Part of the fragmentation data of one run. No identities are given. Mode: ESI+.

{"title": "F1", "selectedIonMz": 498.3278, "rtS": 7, "peak_list": [[87.0442, 5], [175.1316, 6], [203.1256, 7], [233.1747, 5], [301.1416, 100], [335.1246, 41], [398.2041, 4], [398.2568, 5], [398.2785, 12], [498.3322, 76]]}

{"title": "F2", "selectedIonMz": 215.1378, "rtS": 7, "peak_list": [[69.9598, 13], [113.9430, 64], [123.0737, 9], [131.0777, 100], [131.9525, 82], [149.9648, 49], [172.9793, 31]]}

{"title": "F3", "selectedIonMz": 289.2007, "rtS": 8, "peak_list": [[59.0617, 8], [128.9538, 5], [131.9582, 6], [149.9704, 23], [172.9890, 14], [208.9691, 5], [215.0739, 8], [215.1252, 100], [236.2102, 5], [272.2274, 14]]}

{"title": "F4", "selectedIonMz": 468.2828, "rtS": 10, "peak_list": [[175.1309, 15], [283.1774, 24], [309.2225, 13], [352.2335, 36], [380.2414, 17], [380.2775, 21], [409.2798, 100], [426.2652, 27], [426.3036, 89], [468.2776, 25]]}

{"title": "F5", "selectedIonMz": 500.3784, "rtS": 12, "peak_list": [[59.0480, 9], [117.0844, 4], [175.1232, 22], [233.1622, 16], [251.1749, 3], [291.2014, 6], [309.2115, 3], [367.2480, 2], [425.2884, 2], [483.3275, 100]]}

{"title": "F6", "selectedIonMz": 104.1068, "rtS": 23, "peak_list": [[58.0639, 64], [59.0706, 6], [60.0799, 100], [88.0711, 2]]}

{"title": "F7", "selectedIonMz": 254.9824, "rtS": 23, "peak_list": [[90.9760, 5], [104.9925, 31], [172.9761, 23], [173.0762, 12], [181.0768, 4], [186.9938, 100], [187.0956, 12], [187.1437, 4], [195.0961, 4], [254.9860, 20]]}

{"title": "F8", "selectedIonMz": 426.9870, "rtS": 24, "peak_list": [[104.9929, 5], [185.0401, 6], [186.9942, 19], [203.0519, 15], [262.9807, 53], [268.9976, 22], [344.9823, 85], [365.1063, 100], [365.1973, 2], [426.9835, 19]]}

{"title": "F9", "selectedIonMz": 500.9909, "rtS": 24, "peak_list": [[186.9944, 61], [254.9824, 4], [262.9833, 10], [268.9980, 100], [344.9856, 19], [350.9992, 4], [365.1052, 14], [426.9872, 4], [433.0034, 32], [433.2552, 4]]}

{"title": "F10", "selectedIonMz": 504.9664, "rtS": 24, "peak_list": [[186.9953, 59], [254.9834, 6], [262.9813, 7], [268.9984, 100], [344.9820, 14], [365.1075, 12], [422.9634, 18], [433.0059, 24], [500.9909, 7], [504.9705, 13]]}

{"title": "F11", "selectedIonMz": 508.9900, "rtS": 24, "peak_list": [[186.9949, 47], [262.9801, 57], [268.9990, 83], [344.9835, 100], [365.1093, 12], [422.9653, 26], [433.0059, 22], [504.9708, 15], [505.3333, 15], [508.9905, 36]]}

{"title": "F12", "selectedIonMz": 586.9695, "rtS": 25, "peak_list": [[186.9950, 58], [262.9804, 17], [268.9972, 100], [344.9840, 38], [350.9997, 10], [422.9601, 10], [433.0055, 39], [505.3320, 9], [508.9934, 17], [515.0070, 42]]}

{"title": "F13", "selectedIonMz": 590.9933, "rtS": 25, "peak_list": [[186.9949, 48], [262.9803, 35], [268.9976, 100], [344.9811, 82], [422.9601, 17], [426.9873, 19], [433.0023, 33], [508.9902, 45], [515.0070, 41], [590.9911, 28]]}

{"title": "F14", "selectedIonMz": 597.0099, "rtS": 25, "peak_list": [[186.9945, 41], [262.9825, 46], [268.9987, 100], [344.9833, 100], [422.9624, 17], [426.9870, 21], [433.0056, 52], [508.9900, 48], [515.0059, 54], [590.9951, 38]]}

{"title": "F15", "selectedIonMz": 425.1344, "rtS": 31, "peak_list": [[121.0651, 5], [129.0562, 2], [147.0653, 4], [267.1216, 12], [281.1028, 2], [369.1647, 2], [387.1797, 100], [404.2060, 15], [425.1350, 27]]}

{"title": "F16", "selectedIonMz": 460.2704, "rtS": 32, "peak_list": [[74.0982, 7], [387.1810, 5], [425.1369, 3], [443.8195, 1], [445.2299, 100], [457.2338, 11], [457.3537, 1], [460.2698, 15]]}

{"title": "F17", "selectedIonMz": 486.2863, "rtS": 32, "peak_list": [[100.1123, 11], [387.1813, 11], [404.1995, 3], [425.1290, 3], [445.2335, 100], [457.2314, 11], [457.3391, 2], [460.2362, 3], [460.2683, 29], [486.2823, 47]]}

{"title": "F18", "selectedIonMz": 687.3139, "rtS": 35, "peak_list": [[387.1823, 3], [409.1620, 100], [475.2790, 42], [475.3636, 1], [489.2870, 29], [687.3088, 5]]}

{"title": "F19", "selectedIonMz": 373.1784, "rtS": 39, "peak_list": [[59.0617, 27], [149.0586, 45], [274.2760, 3], [315.1219, 15], [318.2997, 35], [332.2192, 2], [337.1037, 100], [337.2051, 4], [337.2248, 4], [373.1800, 9]]}

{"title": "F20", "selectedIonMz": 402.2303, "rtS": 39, "peak_list": [[88.1127, 14], [149.0592, 18], [315.1235, 16], [318.3022, 32], [332.1434, 4], [337.1052, 100], [373.1806, 10], [373.2269, 14], [373.3574, 3], [402.2286, 5]]}

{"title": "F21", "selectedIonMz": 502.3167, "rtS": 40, "peak_list": [[88.1124, 19], [415.2050, 4], [437.1907, 23], [453.1706, 4], [473.2642, 100], [502.3172, 26]]}

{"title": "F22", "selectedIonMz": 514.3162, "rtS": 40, "peak_list": [[100.1111, 2], [119.0857, 2], [415.2088, 8], [437.1960, 21], [453.1703, 4], [473.2633, 100], [485.3538, 2], [502.3172, 40], [502.3764, 2], [514.3173, 11]]}

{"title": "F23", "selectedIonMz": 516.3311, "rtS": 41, "peak_list": [[102.1271, 6], [415.2097, 7], [437.1894, 18], [453.1766, 5], [473.2602, 100], [502.3149, 41], [502.3541, 4], [514.3101, 6], [514.3337, 3], [516.3300, 8]]}

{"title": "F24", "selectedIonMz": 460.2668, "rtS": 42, "peak_list": [[119.0859, 35], [135.0796, 14], [225.0887, 7], [225.1550, 4], [225.1961, 73], [281.1391, 7], [302.1441, 5], [415.2116, 41], [443.2020, 4], [460.2690, 100]]}

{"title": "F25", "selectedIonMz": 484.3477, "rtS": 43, "peak_list": [[101.0592, 10], [217.1435, 8], [225.1969, 14], [281.1416, 6], [415.2110, 34], [460.2180, 5], [460.2686, 90], [460.3533, 4], [467.3232, 44], [484.3435, 100]]}

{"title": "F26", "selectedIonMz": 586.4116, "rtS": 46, "peak_list": [[175.1338, 5], [203.1279, 4], [243.2527, 10], [274.2746, 7], [287.2767, 6], [335.1262, 85], [335.2270, 7], [335.2980, 72], [569.3918, 16], [586.4161, 100]]}

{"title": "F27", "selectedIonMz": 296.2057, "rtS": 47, "peak_list": [[59.0513, 3], [87.0459, 2], [121.0285, 3], [149.0226, 86], [205.0847, 13], [242.2458, 38], [251.1853, 2], [272.2578, 2], [279.1671, 18], [290.2685, 100]]}

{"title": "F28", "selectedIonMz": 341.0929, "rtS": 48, "peak_list": [[242.2473, 23], [279.1632, 6], [286.2770, 7], [290.2690, 11], [309.2268, 20], [326.1598, 2], [326.2654, 2], [334.2365, 2], [334.2951, 100], [341.0955, 14]]}

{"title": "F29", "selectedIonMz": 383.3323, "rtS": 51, "peak_list": [[59.0641, 2], [149.0235, 64], [205.0863, 15], [279.1537, 3], [279.1742, 2], [301.1385, 25], [313.1530, 18], [313.1851, 2], [313.2406, 2], [383.3304, 100]]}

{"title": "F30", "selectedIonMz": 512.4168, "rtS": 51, "peak_list": [[133.0872, 3], [149.0218, 8], [205.0855, 4], [301.1429, 30], [313.1525, 8], [327.1980, 6], [383.2407, 5], [383.2806, 6], [383.3303, 100], [512.4148, 16]]}

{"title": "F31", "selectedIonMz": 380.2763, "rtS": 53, "peak_list": [[102.1284, 100], [149.0584, 16], [191.1789, 15], [195.1197, 15], [251.0474, 17], [288.2515, 27], [304.2983, 85], [332.2130, 51], [332.2801, 25], [332.3313, 12]]}

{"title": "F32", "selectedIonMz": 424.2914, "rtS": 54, "peak_list": [[133.0870, 20], [195.1222, 15], [239.1512, 45], [251.0460, 32], [304.2992, 83], [332.2138, 34], [332.2775, 19], [363.3119, 16], [380.2642, 100], [424.2903, 76]]}

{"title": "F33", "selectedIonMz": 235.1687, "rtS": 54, "peak_list": [[57.0727, 38], [101.0640, 13], [123.0465, 9], [133.0686, 15], [133.1004, 7], [135.1185, 22], [147.0820, 14], [179.1032, 42], [191.1269, 11], [235.1667, 100]]}

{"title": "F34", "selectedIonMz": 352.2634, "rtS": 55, "peak_list": [[74.0979, 13], [87.0437, 7], [115.0763, 5], [289.1981, 7], [301.1410, 100], [317.1983, 5], [324.2533, 5], [335.1818, 5], [337.2131, 18], [337.2329, 7]]}

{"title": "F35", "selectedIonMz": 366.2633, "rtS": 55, "peak_list": [[88.1131, 100], [101.0613, 4], [279.0898, 4], [289.2034, 4], [301.1404, 36], [324.2401, 5], [337.2057, 3], [337.2271, 4], [352.2355, 7], [366.2617, 7]]}

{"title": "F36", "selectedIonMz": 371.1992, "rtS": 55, "peak_list": [[59.0624, 100], [279.0931, 17], [301.1426, 97], [337.2099, 15], [337.2405, 16], [352.2350, 25], [352.2729, 21], [366.1399, 67], [366.2489, 19], [366.2727, 27]]}

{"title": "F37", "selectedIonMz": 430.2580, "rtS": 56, "peak_list": [[88.1134, 100], [149.0223, 88], [301.1467, 25], [366.1390, 37], [367.2697, 71], [384.2964, 31], [384.3394, 21], [391.2832, 35], [409.2807, 84], [426.3112, 80]]}

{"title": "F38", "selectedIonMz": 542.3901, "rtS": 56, "peak_list": [[149.0233, 48], [301.1404, 64], [366.1588, 37], [367.2698, 87], [384.2994, 46], [384.3305, 43], [409.2671, 46], [426.3039, 100], [430.2527, 38], [542.3889, 36]]}

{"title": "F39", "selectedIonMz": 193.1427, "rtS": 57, "peak_list": [[59.0524, 31], [123.0783, 5], [163.0720, 100], [163.1250, 16]]}

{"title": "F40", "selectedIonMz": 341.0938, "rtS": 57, "peak_list": [[149.0206, 3], [152.0598, 3], [163.0671, 5], [166.0802, 3], [179.0747, 4], [195.1398, 4], [230.2448, 39], [335.1271, 100], [335.1827, 4], [341.0949, 19]]}

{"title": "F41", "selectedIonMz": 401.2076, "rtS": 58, "peak_list": [[59.0632, 22], [88.1118, 1], [163.0743, 11], [301.1440, 1], [343.1539, 11], [360.1929, 1], [365.1331, 100], [365.2202, 1], [365.2498, 2], [401.2097, 14]]}

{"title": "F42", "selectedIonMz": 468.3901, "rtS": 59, "peak_list": [[59.0525, 3], [133.0867, 4], [163.0756, 6], [283.1772, 10], [343.1543, 12], [360.1903, 4], [365.1368, 100], [365.2411, 5], [401.2080, 43], [401.3804, 4]]}

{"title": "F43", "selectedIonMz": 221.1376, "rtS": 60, "peak_list": [[59.0510, 17], [62.9850, 14], [87.0444, 6], [121.0312, 13], [149.0218, 100], [161.0934, 9], [176.0196, 6], [188.0973, 8], [205.0817, 6], [205.0973, 6]]}

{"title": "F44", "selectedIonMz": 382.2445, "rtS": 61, "peak_list": [[87.0459, 8], [163.0764, 7], [231.1682, 7], [256.2626, 17], [274.2753, 23], [300.2877, 14], [309.2315, 19], [318.3001, 100], [362.3227, 46], [382.2446, 14]]}

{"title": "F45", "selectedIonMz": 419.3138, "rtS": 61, "peak_list": [[231.1574, 10], [233.1693, 9], [256.2632, 31], [274.2785, 29], [300.2860, 16], [309.2277, 27], [318.2976, 100], [362.3242, 59], [382.2474, 21], [382.2763, 20]]}

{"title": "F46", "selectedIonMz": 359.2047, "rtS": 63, "peak_list": [[59.0621, 3], [149.0225, 100], [178.1260, 4], [205.0867, 30], [313.1445, 33], [313.2000, 4], [313.2155, 6], [313.2387, 4], [342.0957, 7], [359.2067, 59]]}

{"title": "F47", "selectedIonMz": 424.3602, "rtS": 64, "peak_list": [[133.0853, 6], [175.1312, 6], [233.1745, 6], [239.1488, 21], [313.2003, 8], [359.2010, 18], [396.2602, 47], [410.2321, 9], [410.2772, 100], [424.3646, 15]]}

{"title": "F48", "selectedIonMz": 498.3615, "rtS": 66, "peak_list": [[175.1351, 6], [203.1264, 7], [217.1430, 6], [276.2804, 10], [309.2239, 6], [327.0796, 7], [337.2204, 27], [354.2521, 22], [437.2709, 6], [454.2978, 100]]}

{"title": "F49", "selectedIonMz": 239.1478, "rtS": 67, "peak_list": [[59.0504, 32], [84.0826, 11], [105.0340, 11], [123.0848, 27], [127.0523, 10], [128.0317, 19], [152.0686, 36], [163.0744, 100], [197.0946, 15], [198.9887, 13]]}

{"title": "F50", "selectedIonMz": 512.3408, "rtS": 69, "peak_list": [[133.0867, 5], [177.1107, 2], [301.1394, 12], [324.2299, 6], [327.2038, 10], [383.2054, 4], [383.2762, 7], [383.3296, 100], [495.3805, 2], [512.3362, 36]]}

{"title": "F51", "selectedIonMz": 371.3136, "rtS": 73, "peak_list": [[59.0632, 100], [129.0528, 6], [161.0951, 29], [203.1084, 21], [221.1192, 24], [277.1769, 22], [277.2050, 5], [277.2363, 6], [294.1527, 4], [294.1989, 50]]}

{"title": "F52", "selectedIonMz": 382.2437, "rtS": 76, "peak_list": [[59.0509, 5], [87.0449, 7], [115.0750, 9], [195.1232, 4], [251.0458, 6], [273.1699, 11], [301.1410, 100], [347.2411, 3], [365.2556, 4], [382.2429, 11]]}

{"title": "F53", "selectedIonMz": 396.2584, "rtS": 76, "peak_list": [[101.0606, 10], [149.0230, 100], [167.0336, 17], [273.1695, 9], [301.1404, 89], [365.2211, 13], [382.2374, 17], [382.2758, 30], [391.2911, 21], [396.2600, 41]]}

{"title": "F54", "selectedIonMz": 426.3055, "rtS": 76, "peak_list": [[101.0591, 33], [149.0236, 33], [301.1398, 100], [382.2451, 27], [382.2782, 21], [396.2606, 45], [409.2835, 36], [410.2780, 43], [410.3056, 32], [426.3048, 46]]}

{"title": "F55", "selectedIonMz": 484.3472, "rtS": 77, "peak_list": [[301.1414, 43], [396.2607, 25], [409.2774, 45], [410.2606, 30], [425.3048, 64], [425.3254, 30], [426.3099, 54], [440.2865, 70], [440.3223, 38], [442.3342, 100]]}

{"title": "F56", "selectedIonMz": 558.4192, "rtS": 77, "peak_list": [[175.1359, 43], [301.1416, 61], [425.3054, 74], [425.3267, 36], [426.3111, 39], [440.2854, 100], [440.3211, 35], [442.3354, 94], [484.3402, 68], [558.4109, 44]]}

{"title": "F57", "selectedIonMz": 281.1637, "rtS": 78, "peak_list": [[149.0230, 58], [150.0263, 63], [151.0271, 100], [179.1047, 9], [207.0890, 13], [230.2453, 18], [235.1678, 27], [240.2332, 10], [258.2449, 22], [281.1646, 11]]}

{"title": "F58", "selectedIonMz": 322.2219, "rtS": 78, "peak_list": [[149.0224, 100], [150.0246, 27], [151.0273, 35], [205.0853, 17], [235.1694, 18], [258.2460, 15], [281.1624, 10], [313.1359, 13], [313.1543, 15], [322.2267, 11]]}

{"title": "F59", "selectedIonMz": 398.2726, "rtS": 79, "peak_list": [[59.0529, 4], [59.0607, 5], [149.0240, 5], [219.0557, 6], [279.0926, 20], [313.1756, 4], [322.2263, 15], [366.1384, 9], [366.2024, 6], [366.2601, 100]]}

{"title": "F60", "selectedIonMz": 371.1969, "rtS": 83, "peak_list": [[59.0630, 86], [129.0545, 4], [147.0630, 5], [259.1934, 4], [268.9806, 3], [354.2204, 2], [354.3786, 3], [355.0732, 4], [355.2254, 3], [371.2023, 100]]}

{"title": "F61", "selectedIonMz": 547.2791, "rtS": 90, "peak_list": [[59.0626, 18], [149.0606, 3], [240.2670, 5], [269.2079, 3], [315.1483, 4], [315.2569, 3], [332.2115, 22], [332.3308, 49], [530.3697, 5], [547.2793, 100]]}

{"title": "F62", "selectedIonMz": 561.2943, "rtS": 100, "peak_list": [[59.0624, 17], [159.0643, 19], [283.2216, 4], [381.2988, 70], [441.3183, 19], [483.3694, 8], [501.3397, 9], [518.3109, 7], [518.3662, 46], [561.2966, 100]]}

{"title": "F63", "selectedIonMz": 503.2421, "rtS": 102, "peak_list": [[59.0629, 12], [105.0751, 6], [119.0495, 16], [119.0847, 48], [133.0617, 7], [249.1179, 14], [301.1410, 7], [338.9626, 12], [486.3625, 6], [503.2423, 100]]}

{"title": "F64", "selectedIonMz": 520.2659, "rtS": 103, "peak_list": [[119.0855, 2], [124.9989, 2], [184.0727, 56], [249.1117, 2], [383.1829, 1], [492.3428, 5], [503.2426, 11], [503.3076, 1], [510.3553, 100], [520.2629, 3]]}

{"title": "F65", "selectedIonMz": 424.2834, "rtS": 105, "peak_list": [[101.0609, 2], [133.0847, 4], [155.0101, 62], [239.1502, 17], [253.2511, 14], [314.3423, 84], [407.2557, 100], [407.3091, 4], [407.3362, 7], [424.2858, 58]]}

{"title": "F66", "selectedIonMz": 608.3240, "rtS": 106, "peak_list": [[146.9816, 3], [327.2895, 11], [407.2525, 4], [424.2865, 1], [463.2102, 1], [473.2641, 31], [492.2810, 2], [532.3376, 100], [548.3031, 3], [608.3231, 33]]}

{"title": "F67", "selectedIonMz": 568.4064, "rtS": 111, "peak_list": [[104.1064, 2], [184.0725, 19], [492.3438, 7], [510.3539, 100], [534.3423, 2], [568.4064, 14]]}

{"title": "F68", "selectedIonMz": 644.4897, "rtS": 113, "peak_list": [[124.9995, 8], [184.0727, 99], [258.1096, 3], [327.2898, 13], [433.2712, 5], [459.2805, 2], [492.3436, 37], [510.3534, 100], [584.2765, 2], [644.4808, 19]]}

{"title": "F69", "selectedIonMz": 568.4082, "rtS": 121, "peak_list": [[104.1075, 2], [184.0731, 13], [492.3445, 8], [510.3544, 100], [568.4081, 14]]}

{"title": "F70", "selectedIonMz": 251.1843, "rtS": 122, "peak_list": [[59.0512, 12], [121.0291, 3], [149.0236, 100], [149.0595, 5], [152.0681, 3], [177.0515, 3], [179.1063, 8], [235.1678, 23], [235.1824, 5], [251.1806, 8]]}

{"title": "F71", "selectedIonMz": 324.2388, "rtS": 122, "peak_list": [[59.0518, 22], [115.0759, 24], [149.0229, 100], [203.1328, 12], [235.1697, 40], [251.1295, 22], [251.1859, 27], [289.1965, 13], [289.2096, 21], [324.2364, 18]]}

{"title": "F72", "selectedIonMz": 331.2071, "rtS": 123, "peak_list": [[91.0556, 9], [149.0226, 39], [150.0262, 17], [206.0883, 9], [235.1682, 17], [307.2065, 11], [309.2271, 70], [314.1504, 19], [324.2400, 13], [331.2106, 100]]}

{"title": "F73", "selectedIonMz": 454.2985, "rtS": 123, "peak_list": [[101.0613, 12], [159.0641, 7], [217.1408, 11], [275.1905, 7], [309.2281, 15], [331.2106, 71], [396.2577, 80], [396.3333, 6], [413.2679, 6], [454.3040, 100]]}

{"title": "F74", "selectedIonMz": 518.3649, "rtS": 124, "peak_list": [[159.0645, 73], [217.1399, 6], [309.2254, 7], [331.2129, 38], [381.2997, 55], [396.2603, 35], [441.3180, 25], [454.3011, 100], [454.3428, 6], [518.3713, 35]]}

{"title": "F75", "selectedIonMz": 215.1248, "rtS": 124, "peak_list": [[113.9518, 12], [128.0630, 12], [131.0817, 17], [131.9656, 11], [149.0232, 100], [149.9692, 11], [154.9790, 7], [172.9848, 9], [205.1729, 10], [215.1244, 77]]}

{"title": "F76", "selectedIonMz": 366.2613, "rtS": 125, "peak_list": [[88.1132, 100], [175.1363, 2], [279.0919, 2], [301.1425, 15], [309.2263, 2], [335.1294, 5], [337.2238, 11], [354.2493, 5], [354.3386, 3], [366.2622, 9]]}

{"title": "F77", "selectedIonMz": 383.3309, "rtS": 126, "peak_list": [[175.1329, 9], [203.1278, 10], [231.1595, 12], [279.0950, 8], [301.1429, 84], [335.1300, 15], [337.2182, 26], [365.2162, 10], [366.2612, 27], [383.3299, 100]]}

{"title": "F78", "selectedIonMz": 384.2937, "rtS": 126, "peak_list": [[59.0511, 29], [175.1327, 22], [231.1585, 28], [301.1416, 97], [337.2177, 24], [366.2582, 45], [367.2699, 100], [382.2487, 45], [382.2771, 43], [384.2968, 31]]}

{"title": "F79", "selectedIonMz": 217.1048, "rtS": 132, "peak_list": [[55.0598, 10], [59.0627, 33], [132.9933, 5], [136.0825, 15], [139.0781, 20], [173.0806, 28], [217.1046, 100]]}

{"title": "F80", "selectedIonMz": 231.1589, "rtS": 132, "peak_list": [[59.0618, 5], [62.9862, 4], [143.0847, 23], [158.0240, 12], [169.0452, 25], [173.0781, 41], [187.1463, 26], [217.0750, 28], [217.1081, 100]]}

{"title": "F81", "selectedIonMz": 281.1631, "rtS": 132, "peak_list": [[121.0291, 6], [149.0228, 51], [150.0267, 79], [151.0279, 100], [205.0822, 4], [206.0874, 5], [207.0910, 15], [217.1061, 8], [239.1574, 5], [281.1610, 9]]}

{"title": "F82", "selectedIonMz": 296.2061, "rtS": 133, "peak_list": [[59.0516, 3], [121.0281, 3], [149.0231, 100], [150.0260, 12], [151.0280, 15], [205.0862, 12], [207.0923, 3], [279.1698, 14], [281.1664, 2], [296.2067, 2]]}

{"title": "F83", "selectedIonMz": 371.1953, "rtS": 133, "peak_list": [[59.0622, 86], [149.0222, 100], [205.0860, 23], [279.1492, 22], [279.1671, 32], [279.1833, 25], [307.2091, 20], [309.1269, 18], [324.2259, 35], [371.1959, 36]]}

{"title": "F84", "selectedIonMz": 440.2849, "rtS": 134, "peak_list": [[149.0231, 100], [167.0322, 16], [203.1265, 7], [251.0448, 7], [279.1589, 10], [279.1770, 7], [371.2053, 8], [380.2744, 14], [391.2829, 19], [440.2862, 45]]}

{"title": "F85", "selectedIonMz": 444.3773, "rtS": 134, "peak_list": [[59.0630, 19], [149.0225, 15], [175.1304, 5], [203.1276, 8], [279.1603, 7], [391.2817, 11], [405.2870, 5], [440.2256, 5], [440.2954, 100], [444.3750, 14]]}

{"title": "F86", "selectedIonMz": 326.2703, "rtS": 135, "peak_list": [[59.0525, 6], [149.0232, 19], [205.0845, 4], [229.1117, 2], [273.1646, 8], [301.1408, 100], [308.2546, 2], [309.2277, 14], [313.1543, 10], [313.2801, 3]]}

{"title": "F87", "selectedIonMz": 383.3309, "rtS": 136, "peak_list": [[149.0256, 8], [279.0911, 12], [301.1411, 100], [309.2244, 14], [313.1476, 7], [331.1967, 7], [331.2147, 20], [366.2132, 7], [366.2643, 36], [383.3291, 69]]}

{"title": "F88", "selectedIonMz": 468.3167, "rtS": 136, "peak_list": [[283.1790, 12], [301.1411, 88], [309.2247, 17], [314.1483, 8], [331.2106, 23], [366.2493, 16], [366.2670, 11], [383.2936, 7], [383.3282, 100], [468.3130, 11]]}

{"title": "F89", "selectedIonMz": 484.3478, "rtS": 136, "peak_list": [[101.0605, 12], [283.1753, 24], [301.1404, 65], [309.2282, 13], [331.2079, 20], [366.2633, 15], [383.3319, 100], [467.3253, 15], [468.3136, 23], [468.3730, 16]]}

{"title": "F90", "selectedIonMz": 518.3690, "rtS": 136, "peak_list": [[159.0632, 85], [301.1411, 64], [331.2130, 27], [366.2527, 32], [381.2969, 50], [383.3303, 100], [467.3169, 37], [468.3049, 47], [484.3456, 34], [518.3669, 27]]}

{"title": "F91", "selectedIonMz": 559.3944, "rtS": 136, "peak_list": [[59.0628, 31], [159.0639, 100], [301.1407, 82], [331.2065, 33], [381.3005, 76], [383.3346, 80], [468.3064, 42], [484.3300, 39], [518.3652, 62], [559.3956, 68]]}

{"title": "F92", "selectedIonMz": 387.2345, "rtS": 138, "peak_list": [[235.1675, 14], [337.2232, 36], [367.2705, 100], [369.2679, 15], [382.2382, 22], [382.2749, 25], [384.2913, 29], [384.3135, 20], [384.3387, 40], [387.2309, 50]]}

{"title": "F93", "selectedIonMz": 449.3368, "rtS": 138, "peak_list": [[59.0636, 30], [175.1314, 30], [386.3969, 100], [387.4038, 31], [409.2893, 38], [412.2896, 30], [425.3119, 86], [426.2987, 39], [442.3329, 49], [449.3325, 27]]}

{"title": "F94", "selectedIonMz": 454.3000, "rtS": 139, "peak_list": [[101.0591, 17], [386.3972, 100], [387.2520, 18], [387.4030, 41], [395.2674, 27], [412.3011, 38], [425.3109, 89], [426.3043, 26], [442.3309, 48], [454.2971, 60]]}

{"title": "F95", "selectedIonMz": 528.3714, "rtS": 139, "peak_list": [[233.1737, 22], [387.2381, 22], [412.2858, 21], [425.3140, 36], [442.3349, 43], [453.3221, 33], [454.3007, 51], [470.3295, 46], [483.3584, 33], [500.3785, 100]]}

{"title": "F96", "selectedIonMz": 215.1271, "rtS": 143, "peak_list": [[113.9507, 10], [127.0872, 7], [131.0830, 7], [131.9603, 12], [132.0741, 6], [149.9697, 33], [154.9762, 9], [172.9862, 18], [173.1292, 17], [215.1247, 100]]}

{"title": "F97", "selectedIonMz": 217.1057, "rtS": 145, "peak_list": [[55.0553, 8], [98.9782, 39], [128.0660, 17], [129.0542, 13], [155.0710, 18], [176.0302, 25], [176.0377, 20], [193.9884, 5], [193.9992, 15], [217.1030, 100]]}

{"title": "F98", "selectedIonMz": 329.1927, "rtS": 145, "peak_list": [[98.9811, 8], [149.0227, 100], [174.9913, 8], [205.0833, 19], [217.1030, 15], [251.0027, 9], [252.9956, 8], [313.1302, 7], [313.1546, 25], [329.1925, 95]]}

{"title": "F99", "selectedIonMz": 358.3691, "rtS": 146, "peak_list": [[149.0218, 11], [205.0846, 6], [274.9769, 6], [292.9854, 8], [313.1495, 9], [329.1562, 12], [329.1937, 53], [340.3541, 8], [341.0917, 24], [358.3677, 100]]}

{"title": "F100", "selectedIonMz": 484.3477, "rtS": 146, "peak_list": [[101.0603, 7], [301.1405, 5], [329.1915, 25], [341.0978, 18], [358.3699, 100], [396.2705, 16], [413.2699, 89], [413.3215, 48], [467.3210, 15], [484.3500, 53]]}

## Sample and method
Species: Mus musculus
Run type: standard
Method: QTOF positive mode
Material: lipid standards
Study: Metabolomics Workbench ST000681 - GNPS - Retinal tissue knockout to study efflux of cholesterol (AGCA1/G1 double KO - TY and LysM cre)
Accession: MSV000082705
